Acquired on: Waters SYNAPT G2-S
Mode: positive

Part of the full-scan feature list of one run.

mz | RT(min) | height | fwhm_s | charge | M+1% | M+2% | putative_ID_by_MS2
204.1343 | 1.05 | 3.6e3 | 24 | - | - | - |
355.0729 | 1.05 | 3.0e3 | 25 | - | - | - |
115.9649 | 1.05 | 2.8e3 | 20 | - | - | - |
174.9921 | 1.05 | 2.8e3 | 17 | - | - | - |
161.9611 | 1.05 | 2.6e3 | 12 | - | - | - |
248.1489 | 1.11 | 4.8e4 | 24 | 1 | 12 | 2 | CAR 4:0;O, C11H21NO5 [M+H]+
136.0758 | 1.11 | 2.6e4 | 15 | 1 | 11 | - |
119.0493 | 1.11 | 1.6e4 | 15 | 1 | 9 | - |
165.0548 | 1.11 | 1.5e4 | 15 | 1 | 11 | - |
147.0442 | 1.11 | 1.1e4 | 15 | - | - | - |
290.1339 | 1.11 | 9.3e3 | 20 | - | - | - |
307.0825 | 1.11 | 8.9e3 | 25 | 2 | 26 | - |
182.0812 | 1.11 | 8.5e3 | 15 | - | - | - |
123.0437 | 1.11 | 8.0e3 | 15 | - | - | - |
161.0923 | 1.11 | 5.1e3 | 24 | - | - | - |
373.0543 | 1.11 | 3.4e3 | 15 | - | - | - |
123.0557 | 1.19 | 4.5e5 | 20 | 1 | 6 | 1 |
267.0584 | 1.19 | 3.4e4 | 17 | 1 | 10 | - |
113.0347 | 1.19 | 7.5e3 | 20 | - | - | - |
106.0290 | 1.19 | 3.3e3 | 20 | - | - | - |
150.9817 | 1.19 | 3.2e3 | 17 | - | - | - |
388.0189 | 1.19 | 2.6e3 | 15 | - | - | - |
170.0642 | 1.25 | 2.8e3 | 25 | - | - | - |
329.0292 | 1.25 | 2.8e3 | 13 | - | - | - |
176.0656 | 1.33 | 5.6e3 | 17 | - | - | - |
132.1022 | 1.33 | 3.8e3 | 17 | - | - | - |
156.9812 | 1.33 | 2.7e3 | 17 | - | - | - |
455.0874 | 1.38 | 3.1e3 | 15 | - | - | - |
217.9871 | 1.38 | 2.8e3 | 20 | - | - | - |
175.9767 | 1.38 | 2.7e3 | 17 | - | - | - |
229.1410 | 1.46 | 3.2e3 | 25 | - | - | - |
175.0479 | 1.46 | 3.1e3 | 20 | - | - | - |
137.0461 | 1.52 | 8.6e5 | 17 | 1 | 5 | - |
291.0696 | 1.52 | 1.0e5 | 17 | 1 | 10 | 1 |
159.0279 | 1.52 | 3.4e4 | 20 | 1 | 8 | - |
559.1486 | 1.52 | 3.3e4 | 17 | 1 | 23 | - | C20H24N8NaO10+
269.0878 | 1.52 | 3.2e4 | 17 | - | - | - |
152.0569 | 1.52 | 3.0e4 | 20 | - | - | - |
119.0354 | 1.52 | 2.2e4 | 17 | 1 | 6 | - |
110.0352 | 1.52 | 2.0e4 | 17 | - | - | - |
307.0430 | 1.52 | 1.2e4 | 20 | 1 | 12 | 10 |
218.1390 | 1.52 | 8.1e3 | 17 | 1 | 11 | - |
262.9858 | 1.52 | 7.5e3 | 17 | 1 | 27 | - |
220.9981 | 1.52 | 7.4e3 | 20 | - | - | - |
140.0683 | 1.52 | 6.5e3 | 48 | 1 | 7 | - |
174.9928 | 1.52 | 5.8e3 | 17 | - | - | - |
153.0652 | 1.52 | 5.6e3 | 20 | - | - | - |
249.9781 | 1.52 | 5.2e3 | 17 | - | - | - |
356.0795 | 1.52 | 5.0e3 | 25 | - | - | - |
313.0514 | 1.52 | 4.9e3 | 20 | 1 | 12 | - |
135.0307 | 1.52 | 4.0e3 | 20 | - | - | - |
191.9730 | 1.52 | 4.0e3 | 17 | - | - | - |
136.0393 | 1.52 | 3.9e3 | 17 | - | - | - |
426.0451 | 1.52 | 3.2e3 | 17 | - | - | - |
353.0396 | 1.52 | 2.9e3 | 20 | - | - | - |
321.9991 | 1.52 | 2.9e3 | 17 | - | - | - |
382.0199 | 1.52 | 2.8e3 | 12 | - | - | - |
120.0196 | 1.52 | 2.6e3 | 15 | - | - | - |
138.0421 | 1.58 | 3.6e3 | 28 | - | - | - |
160.0759 | 1.66 | 5.1e3 | 17 | - | - | - |
453.1198 | 1.66 | 2.7e3 | 20 | - | - | - |
136.0620 | 1.72 | 3.2e4 | 13 | 1 | 7 | - |
268.1036 | 1.72 | 2.5e4 | 13 | - | - | - |
262.1645 | 1.72 | 1.4e4 | 17 | - | - | - |
188.0706 | 1.80 | 9.4e4 | 25 | 1 | 12 | 1 |
146.0602 | 1.80 | 3.9e4 | 25 | 1 | 10 | - |
144.0810 | 1.80 | 1.4e4 | 25 | - | - | - |
170.0601 | 1.80 | 6.4e3 | 28 | - | - | - |
143.0730 | 1.80 | 3.5e3 | 25 | - | - | - |
141.9586 | 1.80 | 3.0e3 | 25 | - | - | - |
159.0919 | 1.80 | 2.8e3 | 33 | - | - | - |
151.9225 | 1.80 | 2.8e3 | 48 | - | - | - |
132.0808 | 1.80 | 2.6e3 | 28 | - | - | - |
153.0408 | 1.86 | 1.9e4 | 13 | - | - | - |
120.0812 | 1.94 | 1.3e6 | 15 | 1 | 8 | - | C8H10N+
103.0545 | 1.94 | 1.4e5 | 15 | - | - | - |
166.0865 | 1.94 | 8.7e4 | 15 | - | - | - | Phenylalanine, C9H11NO2 [M+H]+
118.0654 | 1.94 | 3.8e4 | 15 | - | - | - |
290.1596 | 1.94 | 3.5e4 | 12 | - | - | - |
250.0938 | 1.94 | 2.0e4 | 20 | - | - | - |
276.1803 | 1.94 | 1.7e4 | 15 | - | - | - |
245.0996 | 1.94 | 1.7e4 | 12 | - | - | - |
186.1061 | 1.94 | 4.8e3 | 15 | - | - | - |
230.0959 | 1.94 | 2.9e3 | 20 | - | - | - |
217.1049 | 2.00 | 4.3e4 | 12 | - | - | - |
302.1962 | 2.00 | 7.1e3 | 12 | - | - | - |
190.0454 | 2.00 | 6.9e3 | 17 | - | - | - |
155.0032 | 2.00 | 6.8e3 | 25 | - | - | - |
202.1074 | 2.00 | 2.7e3 | 20 | - | - | - |
261.1276 | 2.06 | 8.5e4 | 16 | 1 | 12 | - |
133.0763 | 2.06 | 5.4e4 | 16 | - | - | - |
229.1545 | 2.06 | 2.1e4 | 16 | - | - | - |
116.0710 | 2.06 | 1.1e4 | 16 | - | - | - |
173.0792 | 2.06 | 5.5e3 | 29 | - | - | - |
152.0708 | 2.06 | 4.9e3 | 20 | - | - | - |
136.9317 | 2.06 | 4.3e3 | 25 | - | - | - |
157.0839 | 2.06 | 3.0e3 | 16 | - | - | - |
305.1568 | 2.14 | 1.0e5 | 17 | - | - | - |
316.2116 | 2.14 | 5.3e4 | 17 | 1 | 18 | - |
146.0602 | 2.14 | 3.1e4 | 12 | - | - | - |
189.0744 | 2.14 | 9.1e3 | 12 | - | - | - |
231.1203 | 2.14 | 6.1e3 | 20 | - | - | - |
170.0604 | 2.14 | 5.2e3 | 20 | - | - | - |
383.2280 | 2.14 | 3.3e3 | 20 | - | - | - |
301.1190 | 2.20 | 3.2e4 | 22 | - | - | - |
195.0361 | 2.20 | 3.1e4 | 17 | - | - | - |
276.1579 | 2.20 | 2.0e4 | 13 | - | - | - |
291.1632 | 2.20 | 1.2e4 | 13 | - | - | - |
132.1022 | 2.20 | 1.2e4 | 20 | - | - | - |
300.1968 | 2.20 | 5.0e3 | 17 | - | - | - |
263.1393 | 2.20 | 4.7e3 | 20 | - | - | - |
193.1385 | 2.20 | 3.2e3 | 17 | - | - | - |
349.1828 | 2.28 | 1.7e5 | 12 | - | - | - |
393.2086 | 2.28 | 7.0e4 | 13 | - | - | - |
327.2011 | 2.28 | 1.6e4 | 12 | - | - | - |
371.2270 | 2.28 | 8.7e3 | 17 | - | - | - |
133.0860 | 2.28 | 3.2e3 | 22 | - | - | - |
144.0818 | 2.34 | 3.8e4 | 13 | - | - | - |
245.1360 | 2.34 | 4.8e3 | 15 | - | - | - |
437.2341 | 2.48 | 2.2e5 | 12 | 1 | 18 | - |
179.0638 | 2.48 | 1.2e5 | 20 | - | - | - |
415.2523 | 2.48 | 2.4e4 | 12 | - | - | - |
215.1254 | 2.48 | 9.2e3 | 17 | - | - | - |
416.2257 | 2.48 | 6.7e3 | 29 | - | - | - |
302.1958 | 2.54 | 4.4e3 | 17 | 1 | 15 | - |
451.2146 | 2.54 | 3.2e3 | 20 | - | - | - |
481.2598 | 2.62 | 2.2e5 | 12 | - | - | - |
459.2777 | 2.62 | 2.5e4 | 12 | - | - | - |
363.1977 | 2.67 | 6.7e3 | 17 | - | - | - |
365.2307 | 2.67 | 3.9e3 | 17 | - | - | - |
525.2858 | 2.75 | 6.9e4 | 17 | - | - | - |
503.3039 | 2.75 | 9.3e3 | 17 | - | - | - |
377.2140 | 2.89 | 2.6e3 | 15 | - | - | - |
316.2112 | 3.01 | 1.0e4 | 12 | - | - | - |
250.1541 | 3.09 | 1.3e4 | 17 | - | - | - |
225.1094 | 3.09 | 4.5e3 | 20 | - | - | - |
613.3377 | 3.23 | 6.8e4 | 12 | - | - | - |
318.1642 | 3.23 | 5.4e4 | 12 | - | - | - |
304.2109 | 3.23 | 8.3e3 | 21 | - | - | - |
120.0810 | 3.29 | 2.9e3 | 17 | - | - | - |
149.0711 | 3.42 | 2.9e4 | 12 | - | - | - | C8H9N2O+
363.2154 | 3.42 | 1.5e4 | 20 | - | - | - |
340.1773 | 3.48 | 6.7e4 | 12 | - | - | - |
657.3640 | 3.48 | 4.3e4 | 12 | 1 | 28 | - |
239.0888 | 3.48 | 6.4e3 | 15 | - | - | - |
525.2862 | 3.48 | 3.0e3 | 12 | - | - | - |
273.1669 | 3.56 | 5.8e3 | 17 | - | - | - |
229.1410 | 3.62 | 3.3e3 | 32 | 1 | 24 | - |
165.0481 | 3.76 | 8.2e3 | 13 | - | - | - |
362.1900 | 3.84 | 9.5e4 | 12 | 2 | 32 | - |
701.3898 | 3.84 | 3.2e4 | 12 | 1 | 33 | - |
525.2859 | 3.84 | 4.1e3 | 12 | - | - | - |
569.3116 | 3.84 | 3.5e3 | 12 | - | - | - |
113.9639 | 4.09 | 1.2e4 | 339 | - | - | - |
384.2031 | 4.23 | 5.7e4 | 13 | 2 | 35 | - |
241.0681 | 4.23 | 3.4e4 | 13 | - | - | - |
745.4157 | 4.23 | 1.4e4 | 13 | - | - | - |
185.1148 | 4.23 | 6.4e3 | 17 | - | - | - |
392.1879 | 4.23 | 3.7e3 | 13 | - | - | - |
179.0640 | 4.37 | 6.0e3 | 16 | - | - | - |
193.1202 | 4.50 | 6.4e3 | 13 | - | - | - |
191.9404 | 4.56 | 3.1e3 | 280 | - | - | - |
130.9666 | 4.64 | 2.8e3 | 243 | - | - | - |
406.2157 | 4.70 | 4.3e4 | 16 | 2 | 40 | - |
190.9332 | 4.70 | 8.5e3 | 252 | - | - | - |
268.9100 | 4.83 | 7.2e3 | 235 | - | - | - |
195.9122 | 4.97 | 9.2e3 | 243 | - | - | - |
236.9385 | 4.97 | 2.9e3 | 239 | - | - | - |
195.0993 | 5.03 | 6.8e3 | 13 | - | - | - |
229.1407 | 5.17 | 5.8e3 | 13 | 1 | 11 | - |
218.9280 | 5.17 | 3.0e3 | 223 | - | - | - |
208.9438 | 5.25 | 4.0e3 | 235 | - | - | - |
417.2381 | 5.30 | 9.4e3 | 16 | 2 | 47 | - |
203.0639 | 5.30 | 4.1e3 | 16 | - | - | - |
428.2289 | 5.36 | 6.3e4 | 16 | 2 | 37 | - |
245.8942 | 5.36 | 3.5e3 | 235 | - | - | - |
167.9173 | 5.44 | 3.1e3 | 256 | - | - | - |
137.9877 | 5.58 | 9.9e3 | 259 | - | - | - |
233.0788 | 5.72 | 6.1e3 | 15 | - | - | - |
478.2611 | 5.83 | 3.5e3 | 20 | - | - | - |
133.0862 | 5.83 | 3.0e3 | 12 | - | - | - |
496.2714 | 5.83 | 2.7e3 | 20 | - | - | - |
472.2542 | 5.97 | 1.5e4 | 17 | - | - | - |
715.0335 | 5.97 | 3.1e3 | 20 | - | - | - |
848.4201 | 6.25 | 5.6e3 | 17 | - | - | - |
527.2971 | 6.25 | 3.4e3 | 42 | - | - | - |
618.2799 | 6.25 | 2.5e3 | 16 | - | - | - |
554.2730 | 6.32 | 5.1e3 | 21 | - | - | - |
828.5402 | 6.32 | 2.9e3 | 29 | - | - | - |
780.5490 | 6.40 | 4.4e3 | 63 | 1 | 65 | - |
756.5506 | 6.40 | 3.9e3 | 37 | 1 | 47 | - |
462.3917 | 6.46 | 5.5e3 | 17 | - | - | - |
762.5027 | 6.46 | 2.9e3 | 54 | 1 | 52 | - |
516.2968 | 6.54 | 2.6e4 | 17 | - | - | - |
828.5486 | 6.54 | 1.0e4 | 30 | 1 | 50 | - |
805.5510 | 6.54 | 3.6e3 | 21 | - | - | - |
480.2761 | 6.60 | 5.4e5 | 17 | 1 | 27 | 8 |
462.2656 | 6.60 | 2.9e5 | 17 | 1 | 27 | - |
538.2785 | 6.60 | 2.4e5 | 17 | 1 | 27 | 9 |
554.2442 | 6.60 | 7.1e4 | 17 | - | - | - |
560.2604 | 6.60 | 5.1e4 | 17 | - | - | - |
337.2519 | 6.60 | 3.1e4 | 17 | - | - | - |
572.2162 | 6.60 | 2.7e4 | 17 | - | - | - |
520.2681 | 6.60 | 2.4e4 | 17 | 1 | 31 | - |
569.2079 | 6.60 | 2.3e4 | 21 | - | - | - |
355.2621 | 6.60 | 1.7e4 | 16 | - | - | - |
126.0221 | 6.60 | 9.3e3 | 25 | - | - | - |
319.2413 | 6.60 | 9.2e3 | 12 | - | - | - |
551.1977 | 6.60 | 5.4e3 | 12 | - | - | - |
812.3914 | 6.60 | 5.1e3 | 33 | - | - | - |
830.5628 | 6.60 | 4.8e3 | 42 | 1 | 45 | - |
819.3692 | 6.60 | 3.3e3 | 26 | - | - | - |
498.2860 | 6.69 | 1.4e5 | 26 | 1 | 29 | 9 |
450.2660 | 6.69 | 1.4e4 | 16 | - | - | - |
574.2131 | 6.69 | 1.2e4 | 16 | - | - | - |
259.5963 | 6.69 | 3.8e3 | 16 | - | - | - |
496.2707 | 6.75 | 2.0e5 | 12 | 1 | 28 | - |
536.2627 | 6.75 | 1.2e5 | 12 | 1 | 29 | - |
478.2603 | 6.75 | 6.3e4 | 12 | 1 | 30 | - |
558.2445 | 6.75 | 3.2e4 | 12 | 1 | 32 | - |
460.2497 | 6.75 | 3.2e4 | 12 | 1 | 27 | - | C26H38NO4S+
335.2360 | 6.75 | 1.4e4 | 12 | - | - | - |
353.2467 | 6.75 | 1.1e4 | 26 | - | - | - |
567.1928 | 6.75 | 6.5e3 | 21 | - | - | - |
460.3769 | 6.75 | 6.0e3 | 17 | - | - | - |
514.2811 | 6.81 | 4.0e4 | 12 | - | - | - |
345.2052 | 6.89 | 1.4e5 | 26 | - | - | - | C21H29O4+
518.2523 | 6.89 | 1.0e4 | 21 | 1 | 32 | - |
503.2977 | 6.89 | 9.4e3 | 21 | - | - | - |
315.1775 | 6.89 | 8.3e3 | 17 | - | - | - |
407.2022 | 6.89 | 7.6e3 | 42 | - | - | - |
485.2867 | 6.89 | 6.5e3 | 21 | - | - | - |
447.3089 | 6.89 | 4.8e3 | 21 | - | - | - |
439.3193 | 6.95 | 6.5e3 | 12 | - | - | - |
373.2548 | 6.95 | 6.5e3 | 21 | - | - | - |
461.2881 | 7.04 | 6.4e4 | 17 | - | - | - |
417.2805 | 7.04 | 7.8e3 | 21 | 1 | 21 | - |
213.1461 | 7.04 | 5.6e3 | 30 | - | - | - |
544.2646 | 7.10 | 5.8e3 | 38 | 1 | 40 | - |
505.3323 | 7.10 | 5.1e3 | 21 | - | - | - |
430.2938 | 7.10 | 5.0e3 | 22 | - | - | - |
355.2619 | 7.18 | 6.1e4 | 25 | 1 | 25 | 3 |
261.1094 | 7.18 | 3.1e4 | 16 | 1 | 12 | - |
489.3185 | 7.18 | 9.7e3 | 25 | 1 | 37 | 23 |
671.3368 | 7.18 | 8.5e3 | 35 | 1 | 43 | - |
375.2129 | 7.24 | 2.2e4 | 21 | 1 | 21 | - |
221.1146 | 7.24 | 1.9e4 | 17 | - | - | - |
555.2478 | 7.24 | 1.9e4 | 30 | 1 | 38 | - |
391.2077 | 7.24 | 1.7e4 | 21 | 1 | 24 | - |
455.3139 | 7.24 | 1.0e4 | 17 | - | - | - |
551.1977 | 7.24 | 9.3e3 | 30 | - | - | - |
511.3005 | 7.24 | 8.9e3 | 25 | 1 | 36 | - |
569.2107 | 7.24 | 8.2e3 | 30 | - | - | - |
463.3014 | 7.24 | 5.2e3 | 17 | - | - | - |
487.3020 | 7.24 | 4.7e3 | 38 | - | - | - |
423.1970 | 7.24 | 3.9e3 | 17 | - | - | - |
533.1873 | 7.24 | 3.2e3 | 26 | - | - | - |
465.2829 | 7.30 | 2.4e4 | 25 | 1 | 13 | - |
263.1635 | 7.30 | 2.0e4 | 25 | - | - | - |
522.2825 | 7.30 | 1.4e4 | 30 | 1 | 32 | - |
135.1170 | 7.30 | 6.4e3 | 16 | - | - | - |
163.1117 | 7.30 | 6.1e3 | 42 | - | - | - |
133.1014 | 7.30 | 4.3e3 | 21 | - | - | - |
538.2456 | 7.30 | 4.1e3 | 38 | - | - | - |
343.2634 | 7.30 | 3.6e3 | 26 | - | - | - |
309.2032 | 7.30 | 3.3e3 | 38 | - | - | - |
161.0957 | 7.30 | 3.0e3 | 33 | - | - | - |
121.1013 | 7.30 | 2.7e3 | 35 | - | - | - |
429.2595 | 7.39 | 5.8e4 | 17 | - | - | - |
353.2464 | 7.39 | 1.8e4 | 17 | 1 | 26 | - |
389.2676 | 7.39 | 1.4e4 | 21 | - | - | - |
371.2568 | 7.39 | 1.3e4 | 17 | - | - | - |
471.3081 | 7.39 | 8.1e3 | 26 | - | - | - |
279.1099 | 7.39 | 6.9e3 | 30 | 2 | 36 | - |
453.2976 | 7.39 | 5.4e3 | 21 | - | - | - |
155.0857 | 7.39 | 4.7e3 | 42 | - | - | - |
260.5946 | 7.39 | 4.5e3 | 30 | - | - | - |
536.2347 | 7.39 | 4.3e3 | 35 | - | - | - |
335.2357 | 7.39 | 4.0e3 | 21 | - | - | - |
251.1798 | 7.39 | 2.9e3 | 37 | - | - | - |
381.2590 | 7.39 | 2.9e3 | 22 | - | - | - |
516.1839 | 7.39 | 2.8e3 | 26 | - | - | - |
462.2657 | 7.45 | 9.9e5 | 30 | 1 | 26 | 12 |
480.2760 | 7.45 | 3.5e5 | 30 | 1 | 27 | 8 |
538.2784 | 7.45 | 1.9e5 | 30 | 1 | 29 | 9 |
498.2863 | 7.45 | 1.2e5 | 30 | 1 | 28 | 9 |
337.2518 | 7.45 | 7.5e4 | 35 | 1 | 24 | - |
554.2448 | 7.45 | 6.6e4 | 30 | - | - | - |
295.1006 | 7.45 | 6.2e4 | 12 | - | - | - |
560.2601 | 7.45 | 5.8e4 | 35 | 1 | 30 | 11 |
572.2158 | 7.45 | 3.8e4 | 35 | 1 | 30 | 46 |
520.2680 | 7.45 | 3.0e4 | 35 | 1 | 30 | - |
516.2965 | 7.45 | 2.7e4 | 30 | 1 | 35 | 14 |
280.1096 | 7.45 | 1.9e4 | 30 | 2 | 32 | - |
209.1324 | 7.45 | 1.7e4 | 35 | - | - | - |
413.2644 | 7.45 | 1.6e4 | 35 | 1 | 27 | - |
570.2153 | 7.45 | 1.6e4 | 30 | 1 | 43 | - |
250.6103 | 7.45 | 1.5e4 | 30 | 2 | 31 | - |
502.2576 | 7.45 | 1.3e4 | 35 | 1 | 31 | - |
484.2468 | 7.45 | 1.2e4 | 30 | 1 | 31 | - |
259.5967 | 7.45 | 1.1e4 | 30 | 2 | 41 | - |
281.1082 | 7.45 | 9.5e3 | 30 | 2 | 34 | - |
395.2532 | 7.45 | 6.8e3 | 25 | 1 | 26 | - |
183.1169 | 7.45 | 6.2e3 | 42 | - | - | - |
576.2329 | 7.45 | 6.1e3 | 35 | 1 | 29 | - |
536.1952 | 7.45 | 5.6e3 | 30 | - | - | - |
795.9218 | 7.45 | 5.6e3 | 21 | 2 | 112 | - |
552.2042 | 7.45 | 5.5e3 | 21 | - | - | - |
467.3139 | 7.45 | 5.2e3 | 17 | - | - | - |
533.3231 | 7.45 | 5.1e3 | 25 | 1 | 35 | - |
165.0700 | 7.45 | 5.1e3 | 35 | - | - | - |
485.3238 | 7.45 | 5.1e3 | 30 | - | - | - |
126.0222 | 7.45 | 4.8e3 | 33 | - | - | - |
179.0853 | 7.45 | 4.4e3 | 35 | - | - | - |
211.1479 | 7.45 | 4.3e3 | 38 | - | - | - |
152.0622 | 7.45 | 4.2e3 | 30 | - | - | - |
377.2282 | 7.45 | 4.0e3 | 38 | - | - | - |
828.8954 | 7.45 | 3.9e3 | 21 | 2 | 85 | - |
258.5956 | 7.45 | 3.8e3 | 30 | - | - | - |
153.0698 | 7.45 | 3.7e3 | 38 | - | - | - |
806.9122 | 7.45 | 3.6e3 | 21 | 2 | 88 | - |
518.2237 | 7.45 | 3.5e3 | 25 | - | - | - |
534.1938 | 7.45 | 3.4e3 | 30 | - | - | - |
576.2091 | 7.45 | 3.3e3 | 30 | - | - | - |
178.0778 | 7.45 | 3.3e3 | 30 | - | - | - |
563.2287 | 7.45 | 3.2e3 | 21 | 2 | 54 | - |
352.1570 | 7.45 | 3.2e3 | 30 | - | - | - |
784.9296 | 7.45 | 3.1e3 | 14 | 2 | 88 | - |
354.1720 | 7.45 | 3.0e3 | 30 | - | - | - |
818.4054 | 7.45 | 2.9e3 | 21 | - | - | - |
208.0637 | 7.45 | 2.8e3 | 30 | - | - | - |
420.2191 | 7.45 | 2.7e3 | 25 | - | - | - |
293.2260 | 7.45 | 2.7e3 | 30 | - | - | - |
319.2413 | 7.53 | 3.2e4 | 35 | 1 | 25 | - |
465.2656 | 7.53 | 1.3e4 | 25 | - | - | - |
227.1430 | 7.53 | 8.3e3 | 35 | - | - | - |
439.3194 | 7.53 | 5.4e3 | 22 | - | - | - |
169.1013 | 7.53 | 4.4e3 | 35 | - | - | - |
143.0852 | 7.53 | 4.0e3 | 46 | - | - | - |
229.1586 | 7.53 | 3.0e3 | 42 | - | - | - |
253.1949 | 7.53 | 2.6e3 | 42 | - | - | - |
355.2622 | 7.59 | 9.9e5 | 17 | 1 | 23 | - |
431.2753 | 7.59 | 3.4e5 | 21 | - | - | - |
373.2728 | 7.59 | 2.3e5 | 17 | - | - | - |
279.1563 | 7.59 | 1.4e5 | 21 | - | - | - |
264.1322 | 7.59 | 1.7e4 | 25 | - | - | - |
245.1531 | 7.59 | 1.1e4 | 30 | - | - | - |
213.1636 | 7.59 | 1.0e4 | 17 | - | - | - |
199.1482 | 7.59 | 9.1e3 | 38 | - | - | - |
159.1169 | 7.59 | 8.9e3 | 38 | - | - | - |
239.1788 | 7.59 | 8.5e3 | 14 | - | - | - |
128.0624 | 7.59 | 8.4e3 | 38 | - | - | - |
145.1014 | 7.59 | 8.1e3 | 38 | - | - | - |
141.0702 | 7.59 | 7.6e3 | 38 | - | - | - |
335.1827 | 7.59 | 6.7e3 | 26 | - | - | - |
271.1878 | 7.59 | 6.5e3 | 12 | - | - | - |
185.1326 | 7.59 | 6.4e3 | 38 | - | - | - |
157.1011 | 7.59 | 6.0e3 | 42 | - | - | - |
405.1865 | 7.59 | 6.0e3 | 51 | 1 | 25 | - |
227.1790 | 7.59 | 6.0e3 | 37 | - | - | - |
437.3029 | 7.59 | 5.9e3 | 37 | 1 | 47 | - |
247.1689 | 7.59 | 5.6e3 | 17 | - | - | - |
115.0545 | 7.59 | 5.1e3 | 38 | - | - | - |
142.0772 | 7.59 | 4.8e3 | 35 | - | - | - |
273.1843 | 7.59 | 4.5e3 | 12 | - | - | - |
255.2101 | 7.59 | 4.5e3 | 17 | - | - | - |
171.1169 | 7.59 | 4.4e3 | 42 | - | - | - |
173.1324 | 7.59 | 4.4e3 | 38 | - | - | - |
277.1407 | 7.59 | 4.1e3 | 30 | - | - | - |
379.2446 | 7.59 | 3.8e3 | 21 | - | - | - |
197.1323 | 7.59 | 3.7e3 | 42 | - | - | - |
129.0692 | 7.59 | 3.7e3 | 38 | - | - | - |
221.1531 | 7.59 | 3.6e3 | 35 | - | - | - |
131.0857 | 7.59 | 3.6e3 | 42 | - | - | - |
427.3200 | 7.59 | 3.1e3 | 51 | - | - | - |
187.1481 | 7.59 | 3.0e3 | 33 | - | - | - |
147.1171 | 7.59 | 2.8e3 | 42 | - | - | - |
233.1529 | 7.59 | 2.8e3 | 26 | - | - | - |
201.1636 | 7.59 | 2.5e3 | 54 | - | - | - |
495.3054 | 7.68 | 2.2e4 | 16 | - | - | - |
473.3231 | 7.68 | 1.4e4 | 37 | 1 | 33 | - |
357.2777 | 7.68 | 1.4e4 | 21 | - | - | - |
415.3206 | 7.68 | 8.9e3 | 30 | - | - | - |
469.3282 | 7.68 | 6.7e3 | 16 | - | - | - |
397.3097 | 7.68 | 3.4e3 | 38 | - | - | - |
409.3085 | 7.68 | 2.8e3 | 64 | - | - | - |
443.3128 | 7.68 | 2.8e3 | 51 | - | - | - |
303.1567 | 7.74 | 1.6e4 | 26 | - | - | - |
263.1632 | 7.74 | 5.7e3 | 21 | - | - | - |
463.3029 | 7.80 | 6.7e3 | 17 | - | - | - |
375.1771 | 7.80 | 3.5e3 | 21 | - | - | - |
117.9597 | 7.80 | 3.1e3 | 145 | - | - | - |
269.2261 | 7.88 | 8.1e3 | 24 | - | - | - |
431.3131 | 7.88 | 3.3e3 | 21 | - | - | - |
413.3049 | 7.88 | 3.3e3 | 21 | - | - | - |
429.2983 | 7.88 | 3.1e3 | 56 | - | - | - |
264.2684 | 7.88 | 2.7e3 | 17 | - | - | - |
504.2734 | 7.88 | 2.6e3 | 68 | 1 | 53 | - |
445.2935 | 7.94 | 2.7e4 | 17 | - | - | - |
359.2182 | 7.94 | 1.4e4 | 17 | - | - | - |
